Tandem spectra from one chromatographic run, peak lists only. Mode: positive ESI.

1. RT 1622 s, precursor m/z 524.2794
strong (>30%): 498.490 507.501 133.085 245.156 151.083 229.794 359.190 507.813 397.821 511.309 334.239 376.928 425.259 520.831 521.785 231.183 373.888 489.502

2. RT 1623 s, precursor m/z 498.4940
strong (>30%): 495.962 496.302 496.967 226.975 281.880 238.146 407.942 496.043
medium (5-30%): 435.386 104.108 305.365 227.146 345.156 202.124 430.920 408.887 147.073 288.901

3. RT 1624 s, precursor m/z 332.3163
strong (>30%): 332.313 219.088 296.153
medium (5-30%): 261.903 323.386 270.922 296.915 320.109 284.125 279.049 285.141 266.135 275.107 297.697 284.299 251.114 254.103 318.914

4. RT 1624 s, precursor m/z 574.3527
strong (>30%): 571.354 572.348 574.357 571.862 326.710 380.220
medium (5-30%): 546.480 361.187 147.107 337.859 553.358 530.657 272.170 455.346 563.847 512.304 265.163 165.096

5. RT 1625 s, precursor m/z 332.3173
strong (>30%): 332.317 284.298 265.876 295.221 269.918 307.900 55.079 290.878 122.077 271.122 312.924 320.109 330.234
medium (5-30%): 240.105 299.897 134.944 107.083 249.035

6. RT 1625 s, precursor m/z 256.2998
strong (>30%): 256.300
medium (5-30%): 248.941 252.962 221.157 121.103 219.922 209.043 239.926 205.006 237.143 235.948 243.121 254.143 183.121 198.914 171.113 249.946 141.083

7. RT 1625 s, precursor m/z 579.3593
strong (>30%): 566.325 557.818 579.360 563.654 184.070 479.283 577.352 460.815 559.348 282.187 302.862 264.202 151.091 380.969 484.727 132.065 253.150 535.326

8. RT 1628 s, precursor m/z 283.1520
strong (>30%): 283.150 234.959 218.941 238.892 252.938 223.089 221.947 147.073 216.126 262.917
medium (5-30%): 136.959 184.069 173.145 203.977 195.099 267.938 134.051 263.908

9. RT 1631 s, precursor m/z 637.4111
strong (>30%): 637.407 203.112 633.858
medium (5-30%): 198.141 175.095 103.035 628.847 542.420 177.106 194.114 516.805 109.076 221.130 635.712 217.197 352.211 620.399 145.128

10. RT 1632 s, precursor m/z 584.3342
strong (>30%): 566.315 184.074 567.314 565.019 411.262 173.098 582.315 209.126 510.051 124.086 288.194 410.980 508.839 224.260 147.102 559.668 74.025 124.998

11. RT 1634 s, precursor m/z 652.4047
strong (>30%): 628.010 124.077 452.538 140.092 187.100 267.174 325.220 311.862 237.137 382.263 131.091 227.149 328.221 650.751 317.195 340.198 400.268 553.872

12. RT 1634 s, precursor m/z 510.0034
strong (>30%): 507.965 499.295 258.177 477.239 226.113 477.287 230.790 237.137 303.187 480.481 393.458 390.749 189.107 306.134 175.079 359.175 241.147 479.300

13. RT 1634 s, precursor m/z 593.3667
strong (>30%): 593.365 177.111 332.199 253.150
medium (5-30%): 345.992 306.872 580.082 589.391 590.371 419.835 545.913 297.186 244.158 448.861 454.180 590.009 168.040 279.176

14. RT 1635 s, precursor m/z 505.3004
strong (>30%): 505.302 133.079 476.262 503.314 292.144 172.112 242.904 202.132 173.102 487.279 278.830 244.155 501.978 503.253 478.269 308.225 302.869 369.239

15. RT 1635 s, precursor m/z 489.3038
strong (>30%): 489.297 487.295 475.477 124.009 473.251 387.228 425.169 471.928 303.163 392.833 458.215 314.865 259.085 397.325 468.186 452.923 459.698 486.949

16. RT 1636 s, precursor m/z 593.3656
strong (>30%): 593.366 237.811
medium (5-30%): 557.871 579.651 401.231 533.326 293.839 589.999 579.718 557.327 499.286 327.177 299.848 556.834 333.204 246.146 475.781 579.334

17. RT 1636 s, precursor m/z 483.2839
strong (>30%): 481.292 483.282 145.119 464.892 198.121 397.868 166.086 422.909 424.063 430.167 480.808 313.300
medium (5-30%): 209.135 267.164 245.144 177.115 370.241 457.721

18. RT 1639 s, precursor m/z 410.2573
strong (>30%): 337.207 298.998 165.104 353.059 297.155 362.866 290.915 180.106 355.209 184.074 290.976 300.920 339.853 344.204 132.065 158.085 268.153 270.205

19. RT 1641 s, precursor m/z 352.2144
strong (>30%): 352.218 177.106 188.081 298.060 250.931 105.070 184.081 331.296 212.925 303.093 291.903 306.879 303.911 221.082 330.881 308.976 272.886
medium (5-30%): 270.909

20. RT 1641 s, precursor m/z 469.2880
strong (>30%): 469.283 466.952 455.253 467.297 180.101 412.832 463.252 459.804 219.138 388.888 426.215
medium (5-30%): 173.143 245.144 375.262 294.931 325.245 326.846 409.973

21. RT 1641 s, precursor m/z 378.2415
strong (>30%): 262.251 263.249
medium (5-30%): 262.290 364.220 52.949 331.120 231.107 371.244 273.849 139.042 290.895 351.357 324.904 342.903 307.855 182.089 357.072 205.003

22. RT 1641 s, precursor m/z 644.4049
strong (>30%): 644.404 233.814 205.143 642.715 252.167 470.810 175.134 325.119 349.187 191.139 445.824 369.365 622.858 593.341 527.921 622.689 641.400 177.115

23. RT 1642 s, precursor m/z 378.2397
strong (>30%): 262.254
medium (5-30%): 321.385 375.250 260.238 247.087 297.889 303.869 341.876 348.920 108.079 207.056 322.904 262.293 339.905 147.112 149.132 261.237 180.950

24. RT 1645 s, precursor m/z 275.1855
strong (>30%): 234.946 198.957 170.960 216.943 116.917 150.005 165.106 252.910 184.074 257.867 258.973 110.104 136.933 139.052 194.924 213.901 252.951 257.963

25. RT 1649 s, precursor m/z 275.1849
strong (>30%): 234.950 198.931 265.037 252.963 134.946 192.042 260.906 145.992 170.066 230.936 235.953 248.941 215.106 273.112 231.918 251.096 197.101 208.954

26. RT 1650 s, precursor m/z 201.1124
strong (>30%): 199.002 176.976 158.969 150.977 150.064 188.995 98.957 148.972 162.980 184.971 134.944 104.956 122.946 129.068 115.968 141.956 149.988 142.990

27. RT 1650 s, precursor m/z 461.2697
strong (>30%): 461.267 416.188 459.295 201.131 447.248 231.110 270.977 326.131 436.847 359.846 426.005 183.137 337.190 293.191 366.869 217.141 245.109
medium (5-30%): 261.880

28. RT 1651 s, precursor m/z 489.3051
strong (>30%): 489.299 446.863 486.285 145.081 197.126 376.372 478.021 419.086 413.240 440.120 458.049 432.784 429.880 157.089 208.133 396.857
medium (5-30%): 180.098 407.793

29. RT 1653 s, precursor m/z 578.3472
strong (>30%): 578.344 564.995 272.262 177.106 133.082 166.091 416.501 383.223 229.137 231.143 576.295 205.137 548.327 557.334
medium (5-30%): 273.823 545.337 292.249 297.844

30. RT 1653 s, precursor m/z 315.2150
strong (>30%): 315.213 291.903 276.910
medium (5-30%): 292.691 279.010 208.130 295.929 180.958 231.079 256.212 293.113 268.899 281.059 258.925 278.913 74.930 210.250 273.088

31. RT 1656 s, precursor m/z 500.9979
strong (>30%): 147.099 103.074 499.290 498.963 271.174 423.248 354.869 478.277 469.773 268.147 498.814 497.816 196.142 472.835 162.108 237.155 298.180 361.273

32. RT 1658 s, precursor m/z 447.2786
strong (>30%): 447.285 445.277 184.074
medium (5-30%): 184.109 314.198 389.716 206.130 261.137 399.754 257.139 133.056 260.158 344.215 364.444 425.768 255.064 209.987 211.115

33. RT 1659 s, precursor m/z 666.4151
strong (>30%): 666.410 133.086 664.433 382.888 402.024 194.111 177.114 244.164 350.199 539.349 147.109 275.180 286.190 641.859 346.221
medium (5-30%): 353.758 161.122 339.220

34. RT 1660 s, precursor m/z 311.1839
strong (>30%): 294.931 270.925 97.965 282.257 231.031 275.909 261.166 286.927 276.902 133.099 298.819 303.925 203.063 298.891 157.116 247.068 258.944 189.915

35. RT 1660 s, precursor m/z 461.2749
strong (>30%): 461.275 403.267 448.233
medium (5-30%): 257.819 429.233 321.897 459.245 442.919 415.037 446.143 372.881 323.122 412.788 117.092 434.859 337.208 102.107 383.153

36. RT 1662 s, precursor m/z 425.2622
strong (>30%): 425.262 422.929 373.884 414.491
medium (5-30%): 259.972 403.217 214.917 347.866 369.866 376.835 356.869 403.996 222.958 251.189 422.250 191.131 404.232 422.729

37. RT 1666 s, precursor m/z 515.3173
strong (>30%): 513.310 491.283 515.312 177.119 512.820 512.309 483.217 180.109 431.502 260.164 496.956 296.209 470.801 512.793
medium (5-30%): 439.299 390.301 426.441 305.136

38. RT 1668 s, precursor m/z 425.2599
strong (>30%): 425.260 377.341 343.210 389.363 147.042 284.161 403.888 125.000 180.079
medium (5-30%): 153.107 398.852 394.010 404.723 95.054 253.137 313.920 357.143 381.730

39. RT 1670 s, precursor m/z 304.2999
strong (>30%): 304.299 175.082 179.922 91.059 233.058 257.940 245.895 264.907 216.942 136.927 222.922 233.897 266.931 199.071 259.918 287.149 261.919 247.100

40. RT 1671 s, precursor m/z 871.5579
strong (>30%): 871.556 171.116 395.267 616.379 831.945 763.192 831.286 857.844 407.268 445.955 782.618 684.785 713.751 424.997 135.004 537.933 412.267 263.188

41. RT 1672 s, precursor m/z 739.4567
strong (>30%): 739.449 177.109 436.266 153.100 735.844 297.189 168.125 294.180 394.228 474.719 101.061 601.390 115.107 226.143
medium (5-30%): 302.191 672.952 184.072 249.183

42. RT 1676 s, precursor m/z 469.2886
strong (>30%): 469.286
medium (5-30%): 241.122 396.861 199.099 337.183 184.066 180.106 357.233 179.115 153.107 290.919 368.730 216.137 165.105 378.350 162.952 334.865 386.164

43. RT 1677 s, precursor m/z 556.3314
strong (>30%): 267.174 246.150 529.050 223.148 249.138 214.151 371.217 387.176 487.203 399.878 310.957 545.801 172.113 245.150 310.126 147.097 454.256 165.083

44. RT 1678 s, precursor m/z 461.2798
strong (>30%): 443.229 133.087 251.192 124.084 335.003 360.865 159.142 359.247 196.925 364.873 459.190 339.135 351.245 413.819 425.275 134.999 221.121 151.069

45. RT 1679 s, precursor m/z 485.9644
strong (>30%): 483.797 483.307 484.317 485.968 147.104 293.914 450.839 463.752 456.841 202.121 167.121 297.172 87.064 193.768 484.266 144.069 176.107 368.883

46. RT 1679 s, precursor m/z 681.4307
strong (>30%): 681.438 679.420 348.972
medium (5-30%): 189.147 232.139 644.410 191.127 177.120 177.140 395.888 133.087 104.076 272.170 298.218 656.735 327.202 620.875 401.203

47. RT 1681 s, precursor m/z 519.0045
strong (>30%): 515.656 507.496 498.492 343.205 517.067 498.779 393.892 179.997 485.769 452.271 300.975 496.987 183.099 217.130 499.005 293.199 498.562 134.997

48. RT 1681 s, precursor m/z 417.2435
strong (>30%): 417.249 378.268 371.174 393.195 157.054 243.934 373.169 200.113 201.136 208.136 370.171 158.025 239.156 328.383 338.883 399.317 315.219 358.855

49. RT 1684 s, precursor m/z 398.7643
strong (>30%): 337.210 338.205 313.208 319.200 201.124 396.759 127.115 314.216 238.146 379.286 163.019 127.041 141.080 310.127 321.225 200.122 335.196 275.896

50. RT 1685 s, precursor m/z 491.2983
strong (>30%): 489.296 273.168 365.732 366.854 189.102 491.300 359.873 389.237 477.274 483.970 203.064 223.154 268.153 445.266 345.933 418.813 273.823 401.163

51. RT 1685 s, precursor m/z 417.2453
strong (>30%): 417.244 359.235 229.140 358.245 322.843 414.223 342.093 123.111 359.431 398.849 399.131 271.927 177.103 221.079 341.873 370.363 257.056 325.144

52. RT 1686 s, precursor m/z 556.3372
strong (>30%): 556.343 103.074
medium (5-30%): 313.202 553.825 497.922 309.133 358.222 554.672 337.204 265.827 287.833 221.144 286.698 147.097 175.109 222.151 279.189 494.286

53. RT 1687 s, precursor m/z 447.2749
strong (>30%): 447.272 445.276
medium (5-30%): 383.161 203.098 423.272 445.035 305.121 399.772 172.108 164.016 334.115 339.106 339.214 375.000 425.177 217.100 258.087 367.079

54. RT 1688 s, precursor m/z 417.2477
strong (>30%): 417.249 414.778
medium (5-30%): 370.255 341.116 179.125 269.957 298.132 319.333 362.287 117.052 189.146 341.020 378.876 267.102 359.250 391.036 109.099 290.898

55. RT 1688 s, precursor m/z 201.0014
strong (>30%): 158.973 148.974 160.971 182.011 103.054 193.964 181.137 149.004 181.983 140.957 190.068 106.993 169.075 170.087 176.080 176.976 198.978 137.963

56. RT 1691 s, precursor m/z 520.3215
strong (>30%): 520.316 507.989 133.086 499.021 293.113 499.974 505.776 500.486
medium (5-30%): 216.146 361.871 502.940 155.096 256.177 498.986 480.507 516.497 184.072 465.745

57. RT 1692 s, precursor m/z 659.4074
strong (>30%): 659.412 205.137 133.084 180.103 254.160 313.212 317.194 134.093 101.077 147.103 235.158 105.021 331.706 173.117 223.151 266.164 590.588 656.388

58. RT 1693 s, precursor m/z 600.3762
strong (>30%): 177.112 598.353 267.154 235.163 336.256 327.850 565.680 598.671 271.180 306.673 238.146 512.969 585.867 133.080 292.154 563.337 311.209 184.071

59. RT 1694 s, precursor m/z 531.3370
strong (>30%): 455.024 514.299 195.082 227.800 507.490 179.061 231.149 267.167 509.279 223.143 147.098 271.698 511.493 523.542 118.849 274.188 179.112 213.115

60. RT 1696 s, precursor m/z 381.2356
strong (>30%): 381.237 341.303 166.068 379.735 212.154 123.080 153.097 203.060 161.109 313.191 145.121 277.209 322.243 362.188 267.180 315.115 332.224 135.082

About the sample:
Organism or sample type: Mus musculus
Acquired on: maXis
Run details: material: serum
Study: Autism MIA mouse model 20140808
Tags: proteomics
